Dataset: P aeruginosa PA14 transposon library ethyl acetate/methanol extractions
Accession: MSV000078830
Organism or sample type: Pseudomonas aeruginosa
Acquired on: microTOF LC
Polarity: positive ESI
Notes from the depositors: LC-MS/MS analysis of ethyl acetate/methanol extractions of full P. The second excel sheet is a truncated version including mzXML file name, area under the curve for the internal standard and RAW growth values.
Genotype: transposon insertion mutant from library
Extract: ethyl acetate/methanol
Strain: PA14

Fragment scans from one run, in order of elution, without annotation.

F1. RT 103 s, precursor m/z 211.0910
70.0659|8 83.0625|7 86.0988|8 98.0932|9 109.0718|5 110.0733|11 122.0861|7 138.9642|8 140.0558|7 141.0912|7 148.0572|6 154.0720|6 162.0544|7 167.0724|7 168.0685|100 169.0718|19 179.0554|7 181.0705|6 182.0788|6 183.0922|32 184.0970|9 193.0683|6 194.1326|7 196.0647|51 197.0613|8

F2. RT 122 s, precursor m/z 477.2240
140.0710|8 150.0547|17 151.0604|22 157.0943|19 168.0649|28 173.0930|9 179.0865|8 181.1084|8 185.1017|8 201.0632|8 203.0971|7 208.1423|8 214.0562|29 215.1538|11 216.1352|8 229.1538|100 233.1371|9 237.1181|37 243.1698|8 248.0445|8 249.0887|38 250.0967|6 263.0623|10 267.1338|8 286.1363|8 297.1847|8 300.0817|8 302.1444|7 313.1057|7 341.1667|8 361.1045|6 369.2287|7 370.1847|7 378.1263|36 391.2385|8 417.2508|8

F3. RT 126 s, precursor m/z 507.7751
70.0695|21 84.0456|24 110.0736|22 155.0880|18 181.0934|13 183.1511|13 195.1136|16 209.1137|12 217.1206|100 223.1314|12 229.1182|13 237.1195|19 238.1271|24 247.1320|17 249.0972|27 266.1278|62 295.1555|12 296.1476|14 302.1723|18 314.1691|47 315.1732|15 320.1605|11 327.1564|23 328.1887|24 329.1779|13 342.1888|19 344.1735|12 345.1690|23 346.1597|32 363.1828|37 364.1721|13 414.2098|13 473.2250|17 474.2112|40 475.2098|24 491.2368|16

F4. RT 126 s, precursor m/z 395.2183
69.0694|13 70.0635|13 84.0823|20 86.0989|12 97.0796|13 110.0725|61 120.0852|19 126.0620|13 130.1014|13 136.0049|16 138.0642|18 155.0933|76 159.0341|12 168.0898|16 191.0809|14 192.0735|13 201.0856|13 207.1017|12 211.1377|13 217.1164|35 229.1364|14 244.1657|18 245.1279|21 246.1210|20 249.0962|15 259.1897|15 264.1802|12 266.1224|100 267.1244|29 288.1237|14 328.1329|22 339.1968|22 340.1954|18 345.1672|16 346.1465|13 363.1758|14

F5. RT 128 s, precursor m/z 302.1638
70.0650|64 71.0593|11 73.0838|11 84.0472|46 91.0562|13 95.0556|14 98.0608|32 121.0952|15 126.0548|14 129.0639|14 130.0501|30 136.0766|25 137.0818|10 139.1297|10 141.1368|9 144.0978|12 147.0748|22 152.0864|10 155.0801|10 162.0464|13 167.0090|10 169.1302|56 170.1289|15 181.1092|13 188.0846|13 197.1286|58 207.0901|11 220.0985|12 227.1050|67 233.1277|100 234.1414|11 243.0308|10 243.1335|13 244.1322|30 254.1655|11 262.1226|15

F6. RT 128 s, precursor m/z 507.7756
70.0661|7 86.0930|7 110.0722|24 155.0936|12 180.1157|13 181.0978|7 183.1503|7 191.0791|16 207.0970|8 208.1085|14 213.1274|8 217.1193|100 218.1176|12 223.1137|8 232.1195|7 235.1163|11 237.1177|8 246.1277|12 249.1025|12 266.1282|24 286.1525|6 300.1464|17 314.1714|70 315.1742|11 316.1771|7 318.1563|8 327.1573|13 328.6835|9 345.1641|23 346.1579|22 363.1764|33 364.1851|8 473.2294|15 474.2088|33 475.2182|8 491.2322|7

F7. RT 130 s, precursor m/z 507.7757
70.0677|9 101.0703|7 110.0717|17 155.0937|17 180.1117|5 181.0965|13 182.0999|5 191.0869|10 199.1126|8 208.1093|11 209.0939|5 213.1215|6 217.1202|100 218.1231|6 235.1195|6 237.1178|17 246.1243|13 249.0978|6 266.1262|30 286.1408|7 295.1554|6 300.1441|6 314.1728|41 315.1745|9 318.1559|9 328.1777|20 329.1916|6 345.1678|21 346.1538|11 363.1791|25 364.1825|8 368.7179|5 473.2260|19 474.2111|27 475.2099|9 491.2317|14

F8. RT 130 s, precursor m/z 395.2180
84.0824|10 98.0556|11 110.0727|100 138.0868|8 147.1128|12 155.0937|71 156.0922|15 176.0784|9 181.0955|8 183.1473|13 190.1131|8 199.1112|14 209.0908|9 211.1456|9 215.1434|8 217.1133|55 219.1540|12 239.1120|11 244.1575|10 245.1119|11 247.1422|11 249.1068|21 250.1117|16 266.1248|60 272.1549|9 299.1774|11 300.1483|8 328.1449|9 339.1946|8 345.1514|10 346.1587|8 363.1800|9 364.1760|13 365.2350|10 392.1978|9 393.2083|8

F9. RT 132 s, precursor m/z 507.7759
70.0644|7 84.0473|8 98.0614|7 110.0721|28 155.0940|13 163.0870|7 181.0960|13 191.0828|21 199.1044|7 208.1080|11 209.0940|19 213.1252|8 217.1202|100 235.1168|9 236.1191|8 237.1197|19 238.1298|12 246.1339|7 249.0985|10 252.1491|7 266.1252|47 267.1238|10 286.1384|14 300.1463|9 314.1728|64 315.1755|15 328.1871|16 328.6961|12 339.1961|9 345.1674|20 346.1506|20 363.1824|36 473.2293|15 474.2113|43 491.2412|12 492.2395|9

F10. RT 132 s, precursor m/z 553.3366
147.0775|9 169.1349|5 183.1490|11 211.1460|23 212.1410|4 227.1021|7 229.1550|7 244.1310|100 245.1319|12 310.2125|5 343.1948|5

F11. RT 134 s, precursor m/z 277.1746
70.0665|48 84.0413|22 85.0503|7 86.0978|28 87.0953|10 97.0734|7 98.0613|44 115.0880|7 116.0870|7 123.0106|9 130.0520|31 137.0699|33 139.0803|8 140.0108|8 140.0862|7 147.0784|33 151.1289|17 165.1362|12 167.0749|9 169.1325|58 172.0238|8 181.1342|9 183.1477|100 184.1539|14 194.1349|9 196.0648|8 197.1316|19 198.1319|15 199.1111|11 211.1449|80 227.1084|38 233.0205|7 244.1273|55 264.2069|26 274.7371|8 275.0378|7

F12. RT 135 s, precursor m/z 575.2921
120.0829|52 189.1353|8 195.1110|12 198.1179|9 201.1309|14 211.1392|13 213.1093|10 216.1082|14 217.1339|76 218.1344|17 226.1169|24 227.1061|11 229.1522|15 234.1251|9 236.1151|8 244.1307|22 245.1293|49 248.1200|10 272.1758|8 304.1963|12 314.1362|21 323.1723|13 326.2022|15 331.1626|60 332.1681|13 334.1842|10 341.2470|9 350.2019|23 411.0636|10 424.6662|9 428.2159|100 429.2177|28 447.2652|31 471.2440|8 476.8958|10 530.2949|15
